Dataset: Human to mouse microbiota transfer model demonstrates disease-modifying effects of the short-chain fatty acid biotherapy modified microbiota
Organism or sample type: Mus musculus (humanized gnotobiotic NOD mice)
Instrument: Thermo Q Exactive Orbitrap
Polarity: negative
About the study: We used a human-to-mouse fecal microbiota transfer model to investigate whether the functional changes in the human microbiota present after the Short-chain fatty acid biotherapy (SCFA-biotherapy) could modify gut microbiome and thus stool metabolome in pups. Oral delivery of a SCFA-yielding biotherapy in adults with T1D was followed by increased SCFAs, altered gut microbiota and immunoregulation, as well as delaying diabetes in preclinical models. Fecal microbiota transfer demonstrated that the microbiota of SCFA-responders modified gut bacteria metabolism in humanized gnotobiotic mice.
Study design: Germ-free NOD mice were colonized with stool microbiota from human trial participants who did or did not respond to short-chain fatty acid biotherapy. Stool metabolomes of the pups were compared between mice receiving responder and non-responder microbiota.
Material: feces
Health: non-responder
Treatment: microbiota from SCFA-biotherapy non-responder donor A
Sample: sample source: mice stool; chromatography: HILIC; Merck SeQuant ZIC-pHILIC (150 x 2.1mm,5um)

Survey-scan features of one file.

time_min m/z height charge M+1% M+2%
4.39 440.2666 2.8e6 - - -
4.41 675.3041 2.9e6 - - -
4.42 369.2276 2.9e6 - - -
4.44 518.3199 3.1e6 - - -
4.47 296.1636 3.4e6 - - -
4.47 301.1443 2.8e6 - - -
4.48 473.3630 1.1e7 - - -
4.51 605.4050 2.6e6 - - -
4.54 474.3666 4.6e6 - - -
4.56 375.2748 2.6e6 - - -
4.57 251.0561 7.2e6 - - -
4.57 489.3556 4.9e6 1 31 -
4.57 442.2810 2.9e6 - - -
4.59 503.3358 5.4e6 - - -
4.59 399.1918 4.5e6 - - -
4.59 182.0457 3.6e6 - - -
4.60 514.2840 1.8e7 - - -
4.60 241.0871 7.9e6 - - -
4.60 391.2860 6.2e6 1 33 -
4.60 229.1554 5.5e6 - - -
4.63 405.2644 1.8e7 1 32 -
4.66 227.1289 4.4e6 - - -
4.68 458.2764 1.1e7 1 36 -
4.68 409.2227 1.0e7 1 30 -
4.68 327.2166 9.3e6 1 26 -
4.68 427.2338 8.1e6 1 17 -
4.68 228.6344 6.3e6 - - -
4.68 411.2386 5.9e6 1 27 -
4.68 367.2124 5.2e6 1 29 -
4.68 385.2231 5.2e6 - - -
4.68 491.2862 5.1e6 1 45 -
4.68 432.2421 5.0e6 1 27 -
4.68 383.2077 4.8e6 1 38 -
4.68 407.2077 4.8e6 - - -
4.68 215.6176 4.1e6 - - -
4.68 400.1791 3.7e6 - - -
4.68 163.1052 3.3e6 - - -
4.68 219.0863 2.9e6 - - -
4.68 381.1908 2.9e6 - - -
4.68 653.3379 2.9e6 - - -
4.68 222.1186 2.7e6 - - -
4.68 241.1453 2.7e6 - - -
4.68 347.2438 2.7e6 - - -
4.68 271.1551 2.6e6 - - -
4.68 353.1968 2.6e6 - - -
4.68 450.2972 2.6e6 - - -
4.68 327.1812 2.5e6 - - -
4.69 283.1462 3.7e8 2 37 -
4.69 249.1497 9.6e7 2 29 -
4.69 257.1473 5.8e7 2 35 -
4.69 343.2125 3.9e7 1 23 -
4.69 196.0939 3.4e7 2 22 -
4.69 499.3064 2.3e7 1 33 -
4.69 234.1096 2.2e7 2 28 -
4.69 393.1952 1.9e7 1 22 -
4.69 345.2286 1.5e7 1 20 -
4.69 515.3015 1.0e7 1 28 -
4.69 359.2075 5.6e6 1 28 -
4.69 637.3086 5.5e6 1 35 -
4.69 421.2592 5.4e6 1 33 -
4.69 195.0915 5.2e6 - - -
4.69 341.1965 5.1e6 1 27 -
4.69 187.0887 4.9e6 - - -
4.69 619.2970 4.9e6 1 41 -
4.69 186.0804 4.7e6 - - -
4.69 241.1153 4.4e6 - - -
4.69 172.1108 4.4e6 - - -
4.69 402.1957 4.3e6 - - -
4.69 128.0352 4.3e6 - - -
4.69 300.1406 4.3e6 - - -
4.69 469.2261 3.9e6 - - -
4.69 429.2489 3.7e6 - - -
4.69 214.6097 3.7e6 - - -
4.69 601.2884 3.6e6 - - -
4.69 466.2923 3.4e6 - - -
4.69 357.1913 3.1e6 - - -
4.69 424.2783 3.0e6 - - -
4.69 565.3230 2.8e6 - - -
4.69 162.0230 2.7e6 - - -
4.69 373.1686 2.6e6 - - -
4.69 341.6589 2.5e6 - - -
4.71 250.1576 7.5e7 2 34 -
4.71 567.2995 5.6e7 1 33 11
4.71 501.3220 3.4e7 1 30 -
4.71 291.1443 1.6e7 2 36 -
4.71 204.0914 1.2e7 2 21 -
4.71 273.1350 1.0e7 2 26 -
4.71 235.1176 9.2e6 2 31 -
4.71 409.1904 7.8e6 1 30 -
4.71 194.0782 7.6e6 2 19 -
4.71 391.1799 5.8e6 1 32 -
4.71 203.0836 4.9e6 2 24 -
4.71 485.2205 4.5e6 1 46 -
4.71 200.5942 3.9e6 - - -
4.71 547.2770 3.9e6 1 38 -
4.71 407.1762 3.8e6 - - -
4.71 554.2823 3.2e6 - - -
4.71 423.2026 3.0e6 - - -
4.71 309.1456 3.0e6 - - -
4.71 227.0837 2.8e6 - - -
4.71 387.2378 2.8e6 - - -
4.71 225.1132 2.7e6 - - -
4.71 448.2383 2.7e6 - - -
4.72 242.1072 2.8e7 - - -
4.72 195.0855 7.1e6 2 38 -
4.72 210.1262 6.9e6 2 39 -
4.72 389.1644 3.7e6 - - -
4.72 298.1324 3.5e6 - - -
4.72 305.1249 2.9e6 - - -
4.83 358.1232 4.1e6 - - -
4.85 407.2801 1.8e8 1 27 4
4.85 255.1239 2.1e7 1 17 -
4.85 248.0928 9.5e6 - - -
4.85 243.1712 8.0e6 1 15 -
4.86 171.1027 1.1e7 - - -
4.86 238.1084 8.4e6 - - -
4.86 242.6089 8.3e6 - - -
4.86 239.1290 8.2e6 1 13 -
4.86 273.1709 7.4e6 1 13 -
4.86 344.2163 7.0e6 - - -
4.86 427.2342 6.8e6 - - -
4.86 273.1350 6.5e6 2 39 -
4.86 272.0931 3.5e6 1 28 -
4.86 196.5956 3.3e6 - - -
4.86 261.1269 3.0e6 - - -
4.86 263.1406 2.9e6 - - -
4.86 653.3390 2.8e6 - - -
4.86 215.6176 2.6e6 - - -
4.88 423.2752 1.7e7 1 30 -
4.88 258.1551 1.3e7 2 33 -
4.88 345.2286 1.3e7 - - -
4.88 194.0783 7.5e6 2 25 -
4.88 389.1644 4.4e6 - - -
4.88 425.2188 4.0e6 - - -
4.88 547.2780 3.5e6 - - -
4.88 300.1930 3.2e6 - - -
4.88 260.6157 3.0e6 - - -
4.88 225.1138 2.6e6 - - -
4.88 271.1551 2.5e6 - - -
4.89 243.1150 2.8e7 2 26 -
4.89 359.2073 7.2e6 1 18 -
4.89 487.2367 6.7e6 1 32 20
4.89 349.1409 5.7e6 - - -
4.89 172.1110 4.5e6 - - -
4.89 203.1289 4.1e6 - - -
4.89 357.1918 3.2e6 1 31 -
4.89 554.2830 3.2e6 1 33 -
4.91 229.1557 7.3e6 1 11 -
4.91 227.1292 4.7e6 - - -
4.92 361.2233 7.1e6 1 20 -
4.92 295.1301 6.6e6 1 14 -
4.92 115.0765 2.6e6 - - -
4.94 379.2489 3.8e6 - - -
4.95 254.1033 2.8e6 - - -
4.98 251.0562 1.2e7 1 15 -
5.00 347.1361 2.7e6 - - -
5.01 256.0650 2.7e6 - - -
5.03 236.0564 3.7e6 - - -
5.07 295.0824 2.6e6 1 16 -
5.09 241.0869 6.6e6 - - -
5.18 285.1707 2.0e7 1 18 2
5.73 182.0458 5.1e6 1 9 -
5.76 399.1920 2.6e6 1 26 -
5.77 257.0819 4.1e6 - - -
5.77 112.9855 2.6e6 - - -
5.79 264.0876 5.4e6 - - -
5.79 323.0771 3.6e6 - - -
6.06 101.0607 4.8e6 1 7 -
6.56 237.0404 3.0e6 1 12 -
6.71 269.0666 3.5e7 1 13 1
7.51 293.1758 2.6e6 - - -
7.54 114.9362 3.3e6 - - -
7.55 179.0349 5.4e6 - - -
7.57 283.1461 1.6e8 2 35 -
7.57 567.2992 1.7e7 1 41 12
7.57 237.0405 8.6e6 1 13 -
7.57 253.0507 3.2e6 1 19 -
7.58 249.1496 2.6e7 2 30 -
7.58 305.1248 1.9e7 2 30 -
7.58 273.0768 1.6e7 1 16 -
7.58 257.1474 1.5e7 2 44 -
7.58 291.1440 1.1e7 2 32 -
7.58 451.3285 7.2e6 1 28 -
7.58 234.1095 6.7e6 - - -
7.58 513.3291 6.3e6 - - -
7.58 235.1179 5.1e6 - - -
7.58 499.3061 3.7e6 - - -
7.58 237.1244 3.7e6 - - -
7.58 298.1311 3.7e6 - - -
7.58 677.4962 3.4e6 1 39 -
7.58 204.0913 3.2e6 - - -
7.60 250.1575 2.5e7 - - -
7.60 501.3218 9.3e6 1 34 -
7.60 225.1608 8.1e6 - - -
7.60 196.0937 6.9e6 2 23 -
7.60 151.0583 3.4e6 - - -
7.61 487.3424 5.8e6 1 37 -
7.61 201.0406 3.5e6 - - -
7.61 739.4978 3.4e6 - - -
7.61 359.0773 3.1e6 - - -
7.61 141.0193 3.0e6 - - -
7.61 203.0835 2.6e6 - - -
7.63 232.0284 1.0e8 1 10 4
7.63 315.1239 3.6e7 1 21 -
7.63 258.1554 1.4e7 - - -
7.63 288.0882 1.2e7 1 31 -
7.63 393.0825 1.1e7 1 26 -
7.63 319.0738 8.3e6 1 24 -
7.63 221.0455 6.3e6 - - -
7.63 399.1920 4.8e6 - - -
7.63 355.1032 3.7e6 - - -
7.63 317.1397 3.5e6 - - -
7.63 304.0687 3.4e6 - - -
7.63 376.1035 3.3e6 - - -
7.63 318.0669 2.8e6 - - -
7.64 269.0666 2.1e8 1 13 -
7.64 239.0561 5.6e7 1 11 -
7.64 329.1031 2.0e7 1 19 -
7.64 438.2621 1.7e7 1 30 -
7.64 452.2782 9.6e6 1 32 -
7.64 231.1348 6.3e6 - - -
7.64 125.0243 5.7e6 - - -
7.64 517.3169 5.1e6 1 31 -
7.64 514.2842 4.7e6 - - -
7.64 166.0509 3.8e6 - - -
7.64 222.0904 3.5e6 - - -
7.64 151.0400 3.2e6 - - -
7.64 413.1100 3.1e6 - - -
7.64 424.2471 3.1e6 - - -
7.64 278.1032 3.0e6 - - -
7.64 353.0878 2.9e6 - - -
7.64 248.0573 2.8e6 - - -
7.64 171.1026 2.6e6 - - -
7.64 361.0925 2.6e6 - - -
7.64 167.0714 2.5e6 - - -
7.66 407.2800 1.1e8 1 27 4
7.66 415.1872 4.1e7 1 24 -
7.66 125.0356 3.2e7 1 5 10
7.66 271.0826 2.7e7 1 11 -
7.66 303.1235 2.6e7 1 15 -
7.66 423.2749 2.5e7 1 24 -
7.66 242.1071 2.5e7 2 27 -
7.66 158.0822 2.0e7 - - -
7.66 251.0561 1.5e7 1 15 -
7.66 282.1384 1.5e7 2 27 -
7.66 343.2130 1.3e7 1 18 -
7.66 241.0832 1.1e7 - - -
7.66 290.1361 1.1e7 2 36 -
7.66 395.0980 9.9e6 1 24 -
7.66 379.2487 9.7e6 1 25 -
7.66 113.0243 8.9e6 - - -
7.66 310.0927 8.3e6 - - -
7.66 121.0406 8.1e6 - - -
7.66 323.0767 8.0e6 1 15 -
7.66 252.0878 7.9e6 - - -
7.66 307.0706 7.9e6 - - -
7.66 113.0356 7.6e6 - - -
7.66 268.0825 7.5e6 - - -
7.66 294.0981 7.4e6 - - -
7.66 223.0613 7.1e6 - - -
7.66 224.0929 7.0e6 - - -
7.66 254.1033 6.9e6 - - -
7.66 270.0979 6.8e6 - - -
7.66 156.0666 6.8e6 - - -
7.66 458.2765 6.7e6 - - -
7.66 238.1083 6.6e6 - - -
7.66 378.1188 6.5e6 - - -
7.66 325.0929 6.3e6 - - -
7.66 198.0772 6.2e6 - - -
7.66 343.1034 5.8e6 - - -
7.66 231.0511 5.6e6 - - -
7.66 405.2646 5.4e6 - - -
7.66 345.2283 5.3e6 - - -
7.66 217.0718 5.1e6 - - -
7.66 180.0668 4.8e6 - - -
7.66 229.1556 4.7e6 - - -
7.66 380.1342 4.6e6 - - -
7.66 301.1210 4.4e6 - - -
7.66 250.0721 4.4e6 - - -
7.66 312.1081 4.2e6 - - -
7.66 295.1296 4.2e6 - - -
7.66 324.1089 4.2e6 - - -
7.66 143.0348 4.2e6 - - -
7.66 234.0773 4.1e6 - - -
7.66 236.0566 4.1e6 - - -
7.66 139.0400 4.1e6 - - -
7.66 427.2339 4.0e6 - - -
7.66 466.2917 4.0e6 - - -
7.66 238.0721 4.0e6 - - -
7.66 381.2281 3.9e6 - - -
7.66 140.0717 3.9e6 - - -
7.66 331.1201 3.9e6 - - -
7.66 222.0771 3.8e6 - - -
7.66 283.0824 3.8e6 - - -
7.66 256.0650 3.8e6 - - -
7.66 421.2595 3.8e6 - - -
7.66 293.1512 3.8e6 - - -
7.66 306.0980 3.8e6 - - -
7.66 124.0401 3.7e6 - - -
7.66 377.0872 3.6e6 - - -
7.66 280.0822 3.6e6 - - -
7.66 308.1132 3.6e6 - - -
7.66 313.0922 3.5e6 - - -
7.66 200.0930 3.4e6 - - -
7.66 283.1314 3.4e6 - - -
7.66 334.0928 3.4e6 - - -
7.66 169.0506 3.4e6 - - -
7.66 329.2329 3.4e6 - - -
7.66 342.2649 3.4e6 - - -
7.66 240.0881 3.3e6 - - -
7.66 357.2136 3.3e6 - - -
7.66 367.1024 3.2e6 - - -
7.66 273.0984 3.2e6 - - -
7.66 653.3394 3.1e6 - - -
7.66 256.0828 3.1e6 - - -
7.66 278.0672 3.1e6 - - -
7.66 207.0894 3.0e6 - - -
7.66 637.3087 3.0e6 - - -
7.66 282.0977 3.0e6 - - -
7.66 489.2373 3.0e6 - - -
7.66 290.1034 3.0e6 - - -
7.66 181.0505 2.9e6 - - -
7.66 394.1146 2.9e6 - - -
7.66 350.1241 2.9e6 - - -
7.66 375.1773 2.8e6 - - -
7.66 209.0820 2.7e6 - - -
7.66 358.1231 2.7e6 - - -
7.66 340.1398 2.7e6 - - -
7.66 300.1929 2.7e6 - - -
7.66 255.0881 2.7e6 - - -
7.66 360.1087 2.6e6 - - -
7.66 337.0921 2.5e6 - - -
7.66 138.0560 2.5e6 - - -
7.67 243.1148 8.0e7 2 28 -
7.67 264.0877 4.7e7 1 13 -
7.67 285.1707 4.2e7 1 20 -
7.67 121.0294 2.6e7 1 8 -
7.67 101.0607 2.5e7 - - -
7.67 227.1290 2.2e7 1 16 -
7.67 201.1244 2.0e7 1 15 -
7.67 149.0277 1.8e7 - - -
7.67 287.0773 1.5e7 - - -
7.67 257.0670 1.3e7 1 10 -
7.67 250.6591 1.1e7 2 21 -
7.67 361.2233 8.5e6 - - -
7.67 195.0662 8.1e6 - - -
7.67 253.0718 7.1e6 - - -
7.67 210.0772 7.0e6 - - -
7.67 282.0616 6.4e6 - - -
7.67 135.0451 6.4e6 - - -
7.67 273.1346 6.1e6 2 38 -
7.67 259.1552 5.2e6 - - -
7.67 258.6565 5.1e6 - - -
7.67 194.0779 5.0e6 - - -
7.67 347.1365 4.9e6 - - -
7.67 295.0822 4.8e6 - - -
7.67 311.1037 4.8e6 - - -
7.67 325.1405 4.5e6 - - -
7.67 91.0552 4.5e6 - - -
7.67 359.2075 4.2e6 - - -
7.67 186.0771 3.9e6 - - -
7.67 485.2206 3.8e6 - - -
7.67 195.0858 3.7e6 - - -
7.67 227.1037 3.7e6 - - -
7.67 128.0352 3.6e6 - - -
7.67 432.2422 3.5e6 - - -
7.67 305.0878 3.5e6 - - -
7.67 379.1021 3.5e6 - - -
7.67 281.0666 3.3e6 - - -
7.67 296.1140 3.3e6 - - -
7.67 210.1260 3.2e6 - - -
7.67 308.0764 3.1e6 - - -
7.67 286.0931 3.1e6 - - -
7.67 393.1932 2.9e6 - - -
7.67 289.1658 2.8e6 - - -
7.67 223.1086 2.8e6 - - -
7.67 441.1461 2.7e6 - - -
7.67 327.2179 2.7e6 - - -
7.67 547.2771 2.7e6 - - -
7.67 297.0976 2.6e6 - - -
7.67 225.0768 2.6e6 - - -
7.67 272.1613 2.6e6 - - -
7.67 284.1260 2.5e6 - - -
7.69 267.0510 2.0e7 - - -
7.69 117.0557 1.9e7 - - -
7.69 269.0461 1.3e7 1 17 -
7.69 227.0562 1.0e7 - - -
7.69 256.1189 7.4e6 - - -
7.69 245.0670 6.8e6 - - -
7.69 241.0355 6.6e6 - - -
7.69 287.1871 6.4e6 - - -
7.69 176.0389 6.3e6 - - -
7.69 241.0718 5.3e6 - - -
7.69 220.0617 5.0e6 - - -
7.69 211.0613 4.5e6 - - -
7.69 341.0875 4.4e6 - - -
7.69 161.0819 4.4e6 - - -
7.69 226.0720 4.2e6 - - -
7.69 186.0230 3.1e6 - - -
7.69 175.0612 3.1e6 - - -
